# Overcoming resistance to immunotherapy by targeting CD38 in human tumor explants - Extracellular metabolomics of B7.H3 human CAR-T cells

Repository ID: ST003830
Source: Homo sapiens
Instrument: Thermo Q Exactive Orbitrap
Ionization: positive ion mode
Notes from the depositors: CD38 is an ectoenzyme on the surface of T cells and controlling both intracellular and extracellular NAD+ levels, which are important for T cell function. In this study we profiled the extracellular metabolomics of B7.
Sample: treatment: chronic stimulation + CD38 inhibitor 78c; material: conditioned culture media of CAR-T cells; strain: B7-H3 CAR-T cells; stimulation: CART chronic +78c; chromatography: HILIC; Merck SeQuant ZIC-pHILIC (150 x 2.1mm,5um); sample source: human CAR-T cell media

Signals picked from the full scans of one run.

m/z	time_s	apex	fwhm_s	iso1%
118.081	357	3.0e6	18	-
176.066	357	2.2e6	15	-
132.114	357	1.1e6	11	-
87.094	357	1.1e6	25	-
115.076	357	8.5e5	19	-
135.003	357	3.7e5	23	-
132.110	358	2.1e6	18	-
118.093	358	1.4e6	18	-
128.954	358	9.9e5	26	-
132.089	358	9.1e5	21	-
217.082	358	8.9e5	17	-
223.165	358	8.4e5	11	-
118.075	358	6.5e5	18	-
135.110	358	4.9e5	17	-
231.098	359	3.5e6	46	15
132.118	359	1.2e6	14	-
80.050	359	1.1e6	18	-
132.091	359	1.0e6	8	-
84.081	359	4.9e5	23	-
132.142	361	2.6e6	13	-
134.109	361	2.4e6	19	-
257.147	361	2.0e6	16	-
132.120	361	1.2e6	18	-
176.139	361	1.0e6	15	-
132.087	361	9.6e5	11	-
132.061	362	2.3e6	17	-
156.042	362	8.0e5	25	-
86.075	362	7.9e5	18	-
288.192	362	6.2e5	21	-
86.101	362	6.0e5	18	-
177.058	362	5.2e5	34	-
118.092	363	2.1e6	21	-
119.084	364	3.0e6	17	-
118.121	364	1.6e6	11	-
185.165	365	3.2e5	23	-
200.201	365	3.2e5	28	-
118.073	366	7.8e5	14	-
291.203	366	4.9e5	11	-
102.055	367	1.6e6	6	-
140.068	369	2.6e6	26	-
225.087	369	2.3e6	11	-
134.035	369	2.0e6	5	-
118.053	369	1.7e6	13	-
248.149	369	1.4e6	13	-
276.108	369	8.4e5	15	-
233.113	369	7.0e5	21	-
142.123	369	6.5e5	68	-
237.196	369	3.6e5	23	-
277.103	370	5.7e5	14	-
142.069	370	3.8e5	11	-
171.028	370	3.8e5	11	-
325.122	370	3.4e5	25	-
90.066	371	8.4e5	11	-
188.062	371	7.8e5	7	-
181.097	372	8.4e5	19	-
173.056	373	1.5e6	10	-
190.078	373	1.0e6	18	-
322.107	373	7.2e5	13	-
239.086	373	6.3e5	11	-
377.145	373	5.2e5	13	-
206.095	374	1.0e6	17	-
207.104	374	8.7e5	20	-
189.068	374	7.0e5	16	-
150.078	374	4.9e5	5	-
188.003	374	3.6e5	11	-
252.134	374	3.3e5	14	-
150.052	375	2.9e6	5	-
188.063	375	1.2e6	17	-
205.087	375	1.2e6	20	-
118.083	375	9.3e5	6	-
273.160	375	5.6e5	14	-
223.108	375	5.4e5	11	-
337.162	375	5.0e5	13	-
410.190	375	4.9e5	11	-
150.011	377	6.6e5	7	-
228.098	377	4.5e5	45	-
217.105	377	4.4e5	13	-
205.084	377	3.6e5	8	-
150.065	378	3.5e6	21	-
117.057	378	8.7e5	18	-
142.065	378	8.1e5	15	-
133.037	378	8.0e5	16	-
191.085	378	4.1e5	22	-
145.072	378	3.9e5	9	-
212.056	378	3.6e5	40	-
132.081	379	3.6e6	17	11
109.063	379	2.7e6	20	-
87.026	379	2.1e6	21	-
150.107	379	1.1e6	10	-
218.121	379	7.7e5	26	-
107.066	379	6.3e5	20	-
115.054	379	6.3e5	18	-
160.076	379	6.1e5	15	-
74.024	379	4.9e5	24	-
185.065	379	4.4e5	15	-
291.116	379	4.2e5	26	-
183.077	379	4.1e5	34	-
170.060	380	2.1e6	20	16
208.118	380	2.0e6	21	-
249.061	380	1.7e6	17	19
409.187	380	1.4e6	15	-
227.079	380	1.2e6	21	-
143.073	380	1.0e6	18	-
133.026	380	9.0e5	13	-
243.053	380	8.9e5	16	-
85.029	380	5.6e5	22	-
152.065	380	4.9e5	20	-
150.080	380	4.6e5	16	-
74.060	380	4.4e5	38	-
123.040	380	4.2e5	11	-
155.075	380	4.0e5	15	-
150.047	380	3.9e5	21	-
245.066	380	3.7e5	57	-
282.120	381	3.0e6	17	25
160.108	381	8.1e5	16	-
150.049	381	8.0e5	25	-
154.050	381	7.3e5	31	-
205.082	381	7.1e5	16	-
115.021	381	5.7e5	20	-
392.288	381	3.3e5	65	-
151.058	382	3.5e6	21	-
158.068	382	2.1e6	20	-
130.065	382	1.2e6	20	-
194.023	382	9.5e5	23	-
105.001	382	6.5e5	15	-
196.097	382	4.0e5	22	-
177.102	382	3.7e5	16	-
105.052	382	3.3e5	3	-
155.069	383	2.0e6	20	-
138.055	383	2.0e6	17	10
221.092	383	1.5e6	44	-
105.037	383	1.1e6	22	-
236.078	383	5.0e5	18	-
184.108	383	4.7e5	29	-
188.002	383	3.6e5	10	-
142.098	385	9.9e5	22	-
134.031	385	8.5e5	22	-
140.044	385	7.9e5	13	-
241.082	385	6.6e5	34	-
157.072	385	5.7e5	14	-
388.190	385	5.5e5	16	29
172.108	385	4.9e5	20	-
95.060	385	3.9e5	83	-
151.055	386	1.4e6	22	-
213.087	386	8.1e5	30	-
100.051	386	7.1e5	13	-
150.109	386	6.0e5	11	-
172.080	386	5.0e5	15	-
113.054	387	1.2e6	6	-
168.150	387	3.7e5	14	-
203.082	388	7.7e5	52	-
217.118	388	4.5e5	13	-
150.071	388	4.1e5	20	-
199.064	389	4.4e5	16	-
238.109	390	1.8e6	14	-
282.049	390	5.9e5	15	-
213.123	390	5.9e5	18	-
135.003	390	5.1e5	18	-
237.113	390	4.3e5	14	-
90.091	392	2.8e6	10	5
104.071	392	2.7e6	6	-
175.054	392	1.6e6	41	-
253.109	392	1.1e6	9	-
374.109	392	7.3e5	12	-
263.124	392	5.1e5	16	-
333.146	392	4.4e5	9	-
221.083	392	4.0e5	13	-
273.108	392	3.7e5	22	-
246.097	392	3.6e5	16	-
275.091	393	8.2e5	10	-
270.135	393	7.2e5	10	-
374.136	393	4.8e5	9	-
130.061	393	3.8e5	15	-
132.012	393	3.5e5	39	-
187.072	394	6.9e5	41	-
126.055	394	4.6e5	57	-
229.099	394	3.8e5	13	-
90.055	395	3.3e6	16	-
204.087	395	1.7e6	30	-
232.082	395	1.6e6	20	-
147.077	395	1.2e6	15	-
186.076	395	8.8e5	31	-
178.123	395	8.8e5	24	-
222.097	395	8.1e5	32	-
230.102	395	5.8e5	22	-
113.048	395	5.6e5	13	-
348.067	395	4.6e5	14	-
83.060	396	3.7e6	83	-
130.050	396	3.6e6	12	-
125.071	396	2.5e6	38	-
159.077	396	2.2e6	14	7
167.082	396	2.0e6	23	11
127.087	396	1.1e6	29	-
189.087	396	5.9e5	31	-
221.113	396	5.9e5	22	-
301.120	396	4.4e5	12	-
244.080	397	9.7e5	37	-
143.082	397	6.2e5	25	-
307.076	397	5.9e5	13	-
111.055	398	5.1e5	35	-
224.113	398	3.3e5	20	-
155.107	400	3.6e5	35	-
166.108	401	1.5e6	15	-
172.080	401	8.7e5	27	-
178.108	401	6.5e5	14	-
205.132	401	3.7e5	16	-
160.097	402	9.8e5	15	-
269.124	402	7.7e5	29	-
302.152	402	5.6e5	14	-
172.061	403	7.5e5	54	-
114.092	404	1.5e6	59	-
144.982	404	1.3e6	38	-
228.196	404	1.0e6	55	15
119.082	404	9.0e5	29	-
210.160	404	5.4e5	13	-
154.086	404	5.4e5	21	-
177.087	404	4.7e5	16	-
180.087	404	3.6e5	58	-
239.139	405	2.1e6	46	13
263.076	405	7.0e5	62	-
286.105	405	5.2e5	13	-
261.121	405	5.1e5	32	-
213.099	406	1.4e6	61	-
186.160	406	1.4e6	34	11
102.091	406	4.0e5	12	-
190.013	406	3.8e5	12	-
212.103	406	3.2e5	15	-
172.133	408	2.2e6	52	-
174.039	408	1.8e6	13	7
158.154	408	1.7e6	22	-
234.077	408	1.4e6	40	-
134.081	408	1.3e6	20	-
156.066	408	7.8e5	39	-
166.098	408	6.1e5	28	-
199.072	408	5.6e5	25	-
243.060	408	5.1e5	13	-
168.138	408	5.1e5	45	-
236.055	408	4.9e5	24	-
145.072	408	4.7e5	12	-
109.101	408	4.1e5	37	-
222.088	408	4.0e5	32	-
205.104	409	7.8e5	13	-
146.045	409	7.0e5	14	-
142.050	409	4.1e5	38	-
200.053	409	3.8e5	14	-
133.072	409	3.7e5	14	-
237.087	411	1.1e6	21	-
261.108	411	8.4e5	30	-
276.090	411	7.6e5	25	-
267.145	412	5.4e5	15	-
267.059	412	4.5e5	16	-
203.139	413	1.1e6	15	-
245.077	413	5.3e5	38	-
188.056	413	4.0e5	14	-
74.024	415	1.3e6	15	-
202.119	415	8.1e5	24	-
158.081	416	2.8e6	24	8
105.074	417	1.4e6	15	14
149.100	417	1.1e6	16	-
146.981	417	5.3e5	35	-
198.074	417	3.4e5	16	-
116.107	418	9.1e5	9	-
162.113	418	8.9e5	15	10
199.058	418	4.0e5	21	-
129.102	418	3.3e5	14	-
158.118	419	2.3e6	19	8
173.056	419	1.4e6	12	6
195.038	419	1.3e6	13	-
241.118	419	3.8e5	10	-
333.090	420	5.2e5	12	-
225.135	420	3.9e5	12	-
155.082	422	9.8e5	21	-
687.215	422	5.6e5	14	28
303.119	422	5.2e5	10	-
275.124	422	4.7e5	13	-
74.097	422	4.4e5	37	-
181.029	422	3.4e5	29	-
165.051	423	1.9e6	34	10
168.077	423	1.3e6	13	-
144.102	423	1.0e6	21	-
313.139	423	8.2e5	12	15
214.083	423	4.9e5	12	-
290.135	423	4.5e5	7	-
233.113	423	4.1e5	16	-
367.150	424	2.1e6	24	24
219.098	424	2.0e6	7	12
227.103	424	1.2e6	10	12
328.160	424	6.1e5	7	-
356.218	424	5.7e5	8	-
241.080	424	5.4e5	13	-
413.142	424	4.4e5	10	-
344.182	424	3.3e5	9	-
107.967	425	7.2e5	24	-
201.040	425	6.6e5	13	-
258.991	425	5.6e5	27	-
244.118	426	1.1e6	12	-
216.123	426	8.5e5	13	-
181.053	426	5.0e5	9	-
234.134	426	4.9e5	10	-
384.113	426	4.6e5	10	-
201.074	426	3.3e5	7	-
77.091	427	2.3e6	6	-
143.082	427	1.6e6	16	-
325.038	427	1.1e6	6	-
398.141	427	6.5e5	7	-
145.097	427	3.8e5	16	-
174.014	429	2.8e6	8	-
302.121	429	2.1e6	7	-
127.050	429	2.0e6	3	13
303.056	429	7.8e5	7	-
242.114	429	7.7e5	16	-
410.105	429	6.4e5	5	-
253.067	429	4.4e5	9	-
311.147	429	3.8e5	5	-
215.041	429	3.6e5	7	-
152.032	429	3.4e5	5	-
341.083	429	3.2e5	5	-
141.066	430	2.7e6	7	-
192.075	430	1.9e6	8	-
119.016	430	1.7e6	22	-
187.144	430	8.9e5	11	-
198.088	430	8.8e5	21	-
170.082	430	8.3e5	8	-
289.089	430	7.5e5	5	-
259.092	430	6.4e5	8	-
198.076	430	6.4e5	7	-
272.135	430	6.3e5	5	-
118.100	430	5.7e5	10	-
307.115	430	5.2e5	9	-
169.060	430	5.0e5	11	-
355.054	430	4.6e5	5	-
169.134	430	4.4e5	24	-
188.092	430	3.6e5	18	-
192.087	430	3.6e5	5	-
331.064	430	3.6e5	15	-
287.087	430	3.2e5	15	-
256.093	431	2.2e6	8	-
201.087	431	1.6e6	9	-
295.129	431	1.5e6	6	15
109.040	431	1.0e6	6	-
231.111	431	8.5e5	6	-
144.066	431	7.8e5	8	-
160.097	431	7.1e5	7	-
344.134	431	5.5e5	7	-
162.076	431	5.5e5	16	-
213.087	431	5.3e5	10	-
212.103	431	5.1e5	7	-
286.033	431	4.9e5	9	-
284.113	431	4.9e5	7	-
258.108	431	4.1e5	8	-
220.082	431	3.9e5	10	-
100.076	431	3.4e5	17	-
273.072	431	3.4e5	7	-
110.071	431	3.3e5	13	-
369.111	431	3.3e5	7	-
171.090	432	3.1e6	9	10
129.066	432	1.6e6	7	-
163.042	432	1.6e6	8	-
395.097	432	1.4e6	7	-
109.076	432	1.3e6	11	-
283.117	432	1.1e6	11	-
147.077	432	1.0e6	8	-
257.077	432	1.0e6	8	-
126.103	432	1.0e6	11	-
353.119	432	7.4e5	8	-
250.092	432	6.6e5	9	-
397.093	432	6.2e5	6	-
184.108	432	5.2e5	10	-
347.091	432	5.2e5	7	-
184.072	432	5.1e5	8	-
72.083	432	4.9e5	6	-
136.043	432	4.8e5	9	-
369.093	432	4.5e5	5	-
180.069	433	2.0e6	7	-
123.097	433	9.4e5	10	-
96.068	433	5.6e5	8	-
73.078	433	4.0e5	7	-
161.092	433	3.8e5	8	-
156.102	434	3.6e6	11	-
159.113	434	2.5e6	11	-
300.105	434	1.9e6	11	13
96.081	434	1.9e6	13	-
232.118	434	1.4e6	10	-
227.114	434	9.3e5	9	-
154.050	434	5.4e5	11	-
200.056	434	4.7e5	8	-
103.058	434	4.4e5	22	-
246.128	434	3.6e5	14	-
199.072	435	3.4e6	10	9
118.083	435	2.8e6	5	-
84.045	435	2.7e6	16	-
146.081	435	1.5e6	8	-
267.123	435	9.4e5	8	-
239.064	435	9.4e5	11	-
181.061	435	9.2e5	9	-
303.082	435	9.0e5	8	-
224.039	435	8.5e5	13	-
194.067	435	6.5e5	7	-
216.098	435	5.1e5	14	-
80.050	435	4.6e5	14	-
